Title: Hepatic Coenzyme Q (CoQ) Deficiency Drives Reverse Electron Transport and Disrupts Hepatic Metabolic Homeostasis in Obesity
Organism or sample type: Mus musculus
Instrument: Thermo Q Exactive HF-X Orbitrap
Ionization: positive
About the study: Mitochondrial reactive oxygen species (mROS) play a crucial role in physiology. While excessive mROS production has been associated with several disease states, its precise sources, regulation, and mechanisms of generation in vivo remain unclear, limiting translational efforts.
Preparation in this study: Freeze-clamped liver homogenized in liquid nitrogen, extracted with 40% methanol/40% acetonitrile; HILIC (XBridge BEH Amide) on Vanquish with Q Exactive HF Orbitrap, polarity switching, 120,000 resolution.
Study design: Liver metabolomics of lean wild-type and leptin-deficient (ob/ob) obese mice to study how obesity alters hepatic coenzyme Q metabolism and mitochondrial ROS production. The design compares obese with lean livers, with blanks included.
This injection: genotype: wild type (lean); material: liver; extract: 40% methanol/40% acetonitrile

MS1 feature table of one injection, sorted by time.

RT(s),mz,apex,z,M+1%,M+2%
398,416.868,1.9e4,-,-,-
399,204.940,1.1e5,-,-,-
399,96.958,5.5e4,-,-,-
399,131.082,3.8e4,-,-,-
399,231.084,2.1e4,-,-,-
400,152.949,2.0e4,-,-,-
402,176.103,1.7e5,1,7,26
402,160.108,1.6e5,-,-,-
402,91.055,2.6e4,-,-,-
402,215.126,2.5e4,-,-,-
402,148.096,2.2e4,-,-,-
403,207.088,1.7e5,1,10,-
403,291.105,9.2e4,-,-,-
403,197.103,6.3e4,-,-,-
403,283.063,2.6e4,-,-,-
403,145.015,2.5e4,-,-,-
403,174.012,2.3e4,-,-,-
403,188.023,1.9e4,-,-,-
405,72.045,4.5e4,-,-,-
405,204.123,3.2e4,-,-,-
406,132.077,2.3e5,-,-,-
406,244.095,1.2e5,-,-,-
406,152.071,1.1e5,-,-,-
406,190.144,8.6e4,-,-,-
406,160.097,7.5e4,-,-,-
406,246.110,2.9e4,-,-,-
406,138.055,2.0e4,-,-,-
406,114.055,1.9e4,-,-,-
406,178.142,1.9e4,-,-,-
406,141.066,1.9e4,-,-,-
408,213.064,9.7e4,-,-,-
408,266.076,7.5e4,-,-,-
408,346.994,4.3e4,-,-,-
408,338.998,2.7e4,-,-,-
408,368.976,2.5e4,-,-,-
408,163.123,2.4e4,-,-,-
408,111.056,2.0e4,-,-,-
409,368.094,1.4e5,-,-,-
409,263.011,1.3e5,-,-,-
409,459.070,8.4e4,-,-,-
409,159.077,8.3e4,-,-,-
409,384.120,7.2e4,-,-,-
409,263.074,5.9e4,-,-,-
409,216.123,5.2e4,-,-,-
409,275.005,5.1e4,-,-,-
409,223.019,4.5e4,-,-,-
409,148.097,4.3e4,-,-,-
409,296.987,3.8e4,-,-,-
409,295.034,3.2e4,-,-,-
409,303.004,2.9e4,-,-,-
409,187.058,2.8e4,-,-,-
409,258.029,2.7e4,-,-,-
409,112.076,2.4e4,-,-,-
409,317.016,2.3e4,-,-,-
409,230.096,1.9e4,-,-,-
409,317.115,1.8e4,-,-,-
410,157.061,2.0e5,-,-,-
410,120.081,1.1e5,-,-,-
410,276.039,7.5e4,-,-,-
410,173.092,5.7e4,-,-,-
410,265.116,5.5e4,-,-,-
410,362.138,5.3e4,-,-,-
410,437.088,5.0e4,-,-,-
410,184.091,4.3e4,-,-,-
410,257.003,4.0e4,-,-,-
410,267.089,3.6e4,-,-,-
410,453.053,3.0e4,-,-,-
410,323.033,2.9e4,-,-,-
410,481.052,2.7e4,-,-,-
410,224.095,2.4e4,-,-,-
410,337.143,2.3e4,-,-,-
410,402.098,2.2e4,-,-,-
410,136.062,2.2e4,-,-,-
410,278.985,1.9e4,-,-,-
412,325.113,2.2e5,1,13,-
412,359.125,1.3e5,1,14,-
412,127.039,9.5e4,-,-,-
412,134.081,9.0e4,-,-,-
412,343.124,9.0e4,-,-,-
412,289.092,7.1e4,-,-,-
412,145.050,6.5e4,-,-,-
412,126.022,5.8e4,-,-,-
412,583.146,5.1e4,-,-,-
412,97.029,5.0e4,-,-,-
412,310.057,4.9e4,-,-,-
412,386.124,4.5e4,-,-,-
412,85.029,4.5e4,-,-,-
412,259.081,3.7e4,-,-,-
412,180.087,3.1e4,-,-,-
412,163.060,3.0e4,-,-,-
412,289.072,2.7e4,-,-,-
412,198.097,2.6e4,-,-,-
412,441.092,2.5e4,-,-,-
412,128.071,2.5e4,-,-,-
412,189.074,2.5e4,-,-,-
412,332.039,2.4e4,-,-,-
412,307.102,2.4e4,-,-,-
412,155.070,2.2e4,-,-,-
412,243.134,2.2e4,-,-,-
412,207.057,2.0e4,-,-,-
412,372.319,2.0e4,-,-,-
412,284.134,1.9e4,-,-,-
412,501.199,1.9e4,-,-,-
413,174.088,7.2e4,-,-,-
413,387.087,6.6e4,-,-,-
413,288.088,5.9e4,-,-,-
413,270.064,4.0e4,-,-,-
413,298.074,3.1e4,-,-,-
413,315.087,1.9e4,-,-,-
413,96.081,1.9e4,-,-,-
414,430.162,5.8e4,-,-,-
414,282.100,5.7e4,-,-,-
414,261.077,2.2e4,-,-,-
414,446.136,2.2e4,-,-,-
414,354.009,1.9e4,-,-,-
414,297.022,1.9e4,-,-,-
416,131.082,1.9e5,-,-,-
416,276.156,1.1e5,-,-,-
416,422.106,9.5e4,-,-,-
416,191.980,6.8e4,-,-,-
416,174.008,5.0e4,-,-,-
416,281.049,5.0e4,-,-,-
416,375.099,4.8e4,-,-,-
416,338.043,4.1e4,-,-,-
416,196.975,3.9e4,-,-,-
416,351.100,3.3e4,-,-,-
416,126.055,2.6e4,-,-,-
416,263.056,2.5e4,-,-,-
416,360.025,2.2e4,-,-,-
416,304.061,2.2e4,-,-,-
416,310.045,1.9e4,-,-,-
417,229.155,1.8e5,1,12,-
417,120.004,1.6e5,-,-,-
417,239.002,7.4e4,-,-,-
417,276.127,5.5e4,-,-,-
417,162.969,4.3e4,-,-,-
417,250.993,4.0e4,-,-,-
417,203.053,3.3e4,-,-,-
417,229.051,3.3e4,-,-,-
417,322.982,3.2e4,-,-,-
417,257.010,3.0e4,-,-,-
417,218.957,2.9e4,-,-,-
417,231.066,2.5e4,-,-,-
417,175.123,2.5e4,-,-,-
417,211.000,2.5e4,-,-,-
417,263.038,2.3e4,-,-,-
417,155.013,2.2e4,-,-,-
417,193.976,2.2e4,-,-,-
417,196.040,2.1e4,-,-,-
417,144.064,2.1e4,-,-,-
417,164.967,1.9e4,-,-,-
418,147.077,1.1e5,-,-,-
418,145.979,1.0e5,-,-,-
418,195.990,5.6e4,-,-,-
418,169.059,4.4e4,-,-,-
418,277.993,3.4e4,-,-,-
418,225.968,3.2e4,-,-,-
418,153.979,3.0e4,-,-,-
418,257.100,2.7e4,-,-,-
418,293.003,2.6e4,-,-,-
418,316.965,2.6e4,-,-,-
418,194.079,2.5e4,-,-,-
418,429.240,2.1e4,-,-,-
420,316.176,1.6e5,1,20,-
420,258.111,1.3e5,-,-,-
420,210.899,1.2e5,-,-,-
420,192.888,7.1e4,-,-,-
420,159.996,6.0e4,-,-,-
420,241.153,5.7e4,-,-,-
420,145.014,5.4e4,-,-,-
420,265.960,5.3e4,-,-,-
420,280.092,4.9e4,-,-,-
420,259.943,4.1e4,-,-,-
420,227.035,3.8e4,-,-,-
420,331.932,3.6e4,-,-,-
420,381.298,3.0e4,-,-,-
420,219.951,2.5e4,-,-,-
420,325.915,2.0e4,-,-,-
420,145.097,1.8e4,-,-,-
421,212.897,1.1e5,-,-,-
421,413.266,4.4e4,1,31,-
422,305.066,2.2e4,-,-,-
422,193.972,2.0e4,-,-,-
424,168.123,2.2e5,-,-,-
424,146.948,2.2e4,-,-,-
424,206.984,2.0e4,-,-,-
424,284.081,1.9e4,-,-,-
424,380.155,1.9e4,-,-,-
425,314.160,3.8e4,-,-,-
425,162.088,3.0e4,-,-,-
425,174.113,2.6e4,-,-,-
425,252.123,2.0e4,-,-,-
425,190.108,1.8e4,-,-,-
427,134.081,1.9e5,-,-,-
427,164.030,1.5e5,-,-,-
427,231.171,6.6e4,-,-,-
427,170.081,3.5e4,-,-,-
427,142.123,3.3e4,-,-,-
427,232.118,2.6e4,-,-,-
427,98.061,2.5e4,-,-,-
427,246.145,2.4e4,-,-,-
427,188.092,2.2e4,-,-,-
427,159.113,1.8e4,-,-,-
428,74.061,1.7e5,-,-,-
428,116.071,5.8e4,-,-,-
428,214.896,2.5e4,-,-,-
428,130.967,2.4e4,-,-,-
428,219.987,2.2e4,-,-,-
428,112.087,1.9e4,-,-,-
429,274.941,1.3e5,-,-,-
429,187.012,7.3e4,-,-,-
429,162.929,5.1e4,-,-,-
429,147.115,4.8e4,-,-,-
429,129.053,4.2e4,-,-,-
429,310.904,3.5e4,-,-,-
429,106.087,3.5e4,-,-,-
429,274.111,3.3e4,-,-,-
429,166.086,2.8e4,-,-,-
429,173.129,2.4e4,-,-,-
429,206.118,2.1e4,-,-,-
429,350.897,1.9e4,-,-,-
430,276.940,1.1e5,-,-,-
430,202.922,8.8e4,-,-,-
430,220.971,8.2e4,-,-,-
430,318.191,7.8e4,-,-,-
430,204.940,7.6e4,-,-,-
430,244.932,6.8e4,-,-,-
430,274.910,5.6e4,-,-,-
430,393.298,5.5e4,-,-,-
430,268.894,4.3e4,-,-,-
430,286.943,3.4e4,-,-,-
430,269.994,3.3e4,-,-,-
430,302.974,3.0e4,-,-,-
430,309.986,2.0e4,-,-,-
430,296.918,1.9e4,-,-,-
430,152.949,1.9e4,-,-,-
430,137.984,1.8e4,-,-,-
432,146.085,4.6e4,-,-,-
432,101.116,2.5e4,-,-,-
432,240.016,2.4e4,-,-,-
432,226.988,2.3e4,-,-,-
432,157.084,1.9e4,-,-,-
432,246.033,1.8e4,-,-,-
433,102.056,2.2e5,-,-,-
433,191.103,4.2e4,-,-,-
433,326.844,3.4e4,-,-,-
435,130.077,9.1e4,-,-,-
435,322.848,6.6e4,-,-,-
435,430.162,4.5e4,-,-,-
435,145.061,4.4e4,-,-,-
435,149.060,2.2e4,-,-,-
436,207.014,1.6e5,-,-,-
436,267.027,1.1e5,-,-,-
436,267.134,8.1e4,-,-,-
436,225.016,6.5e4,-,-,-
436,169.018,3.6e4,-,-,-
436,130.073,2.5e4,-,-,-
436,543.118,2.5e4,-,-,-
436,216.063,2.2e4,-,-,-
436,252.023,2.2e4,-,-,-
436,173.992,2.1e4,-,-,-
436,130.026,1.8e4,-,-,-
437,521.126,2.1e5,1,17,-
437,524.134,1.7e5,-,-,-
437,695.194,1.6e5,1,19,-
437,245.045,1.3e5,-,-,-
437,176.128,1.0e5,-,-,-
437,354.060,9.3e4,-,-,-
437,170.056,8.8e4,-,-,-
437,376.042,7.2e4,-,-,-
437,210.997,6.6e4,-,-,-
437,544.093,6.5e4,-,-,-
437,443.117,6.5e4,-,-,-
437,270.010,6.1e4,-,-,-
437,85.029,5.7e4,-,-,-
437,605.152,5.7e4,-,-,-
437,161.985,4.9e4,-,-,-
437,293.146,4.3e4,-,-,-
437,250.025,4.2e4,-,-,-
437,289.994,4.0e4,-,-,-
437,203.034,3.8e4,-,-,-
437,712.144,3.5e4,-,-,-
437,532.121,3.0e4,-,-,-
437,343.004,2.8e4,-,-,-
437,420.332,2.8e4,-,-,-
437,204.020,2.6e4,-,-,-
437,863.246,2.6e4,-,-,-
437,207.159,2.4e4,-,-,-
438,331.093,1.8e5,-,-,-
438,353.075,1.5e5,1,16,-
438,689.177,1.5e5,1,30,-
438,477.162,1.2e5,-,-,-
438,505.161,1.0e5,1,23,-
438,268.012,9.6e4,-,-,-
438,608.160,7.9e4,2,42,-
438,203.139,7.8e4,-,-,-
438,168.006,6.3e4,-,-,-
438,437.100,5.6e4,-,-,-
438,356.058,4.8e4,-,-,-
438,144.951,4.7e4,-,-,-
438,522.111,4.0e4,-,-,-
438,513.143,4.0e4,-,-,-
438,378.040,3.7e4,-,-,-
438,244.023,3.7e4,-,-,-
438,483.179,3.4e4,-,-,-
438,205.130,2.8e4,-,-,-
438,516.152,2.8e4,-,-,-
438,185.959,2.3e4,-,-,-
438,179.126,2.2e4,-,-,-
438,172.989,2.2e4,-,-,-
439,252.144,1.8e5,-,-,-
439,499.144,1.6e5,1,18,-
439,440.109,1.5e5,2,33,-
439,162.993,1.0e5,-,-,-
439,262.129,1.0e5,-,-,-
439,220.895,8.4e4,-,-,-
439,692.186,7.2e4,-,-,-
439,236.917,7.0e4,-,-,-
439,611.169,6.6e4,2,45,-
439,360.202,6.0e4,-,-,-
439,527.644,4.5e4,-,-,-
439,776.212,4.0e4,-,-,-
439,546.091,2.8e4,-,-,-
439,84.059,2.2e4,-,-,-
439,310.113,2.1e4,-,-,-
439,163.983,1.9e4,-,-,-
439,118.066,1.9e4,-,-,-
439,227.176,1.8e4,-,-,-
439,147.518,1.8e4,-,-,-
441,85.048,2.2e5,-,-,-
441,133.960,1.9e5,-,-,-
441,208.998,1.3e5,-,-,-
441,131.047,1.3e5,-,-,-
441,147.978,7.2e4,-,-,-
441,194.886,6.9e4,-,-,-
441,524.636,6.5e4,-,-,-
441,375.065,5.9e4,-,-,-
441,164.991,5.4e4,-,-,-
441,267.885,4.7e4,-,-,-
441,381.073,4.5e4,-,-,-
441,263.017,4.4e4,-,-,-
441,179.118,3.8e4,-,-,-
441,147.141,3.4e4,-,-,-
441,285.180,3.3e4,-,-,-
441,205.170,2.8e4,-,-,-
441,180.150,2.6e4,-,-,-
441,112.040,2.4e4,-,-,-
441,289.008,2.3e4,-,-,-
441,246.998,2.2e4,-,-,-
441,140.107,2.0e4,-,-,-
442,213.022,1.3e5,-,-,-
442,147.044,1.2e5,-,-,-
442,130.023,1.0e5,-,-,-
442,144.950,5.3e4,-,-,-
442,265.887,5.1e4,-,-,-
442,328.139,5.0e4,-,-,-
442,476.307,4.7e4,-,-,-
442,278.938,3.3e4,-,-,-
442,144.919,2.5e4,-,-,-
442,273.043,2.3e4,-,-,-
442,180.102,2.3e4,-,-,-
443,588.111,8.3e4,-,-,-
443,324.846,7.8e4,-,-,-
443,222.893,6.0e4,-,-,-
443,111.092,5.9e4,-,-,-
443,464.118,5.8e4,-,-,-
443,221.111,4.2e4,-,-,-
443,247.227,2.8e4,-,-,-
443,101.060,2.7e4,-,-,-
443,130.027,1.9e4,-,-,-
443,142.006,1.9e4,-,-,-
443,232.170,1.8e4,-,-,-
445,426.161,1.1e5,-,-,-
445,616.195,1.1e5,-,-,-
445,125.000,1.0e5,-,-,-
445,316.176,7.3e4,-,-,-
445,175.108,6.4e4,-,-,-
445,610.178,4.3e4,-,-,-
445,345.002,2.7e4,-,-,-
445,403.233,2.7e4,-,-,-
445,220.181,2.2e4,-,-,-
446,442.127,8.9e4,-,-,-
446,257.884,5.0e4,-,-,-
446,258.046,4.8e4,-,-,-
446,258.339,4.6e4,-,-,-
446,302.160,4.5e4,-,-,-
446,361.109,3.7e4,-,-,-
446,258.180,3.1e4,-,-,-
447,621.221,2.1e5,1,14,-
447,405.635,1.4e5,-,-,-
447,361.059,1.3e5,-,-,-
447,534.187,1.2e5,-,-,-
447,408.965,1.1e5,-,-,-
447,492.669,7.6e4,-,-,-
447,86.097,7.5e4,-,-,-
447,363.057,6.9e4,-,-,-
447,98.985,5.6e4,-,-,-
447,962.349,5.1e4,-,-,-
447,576.695,5.1e4,-,-,-
447,810.272,4.3e4,-,-,-
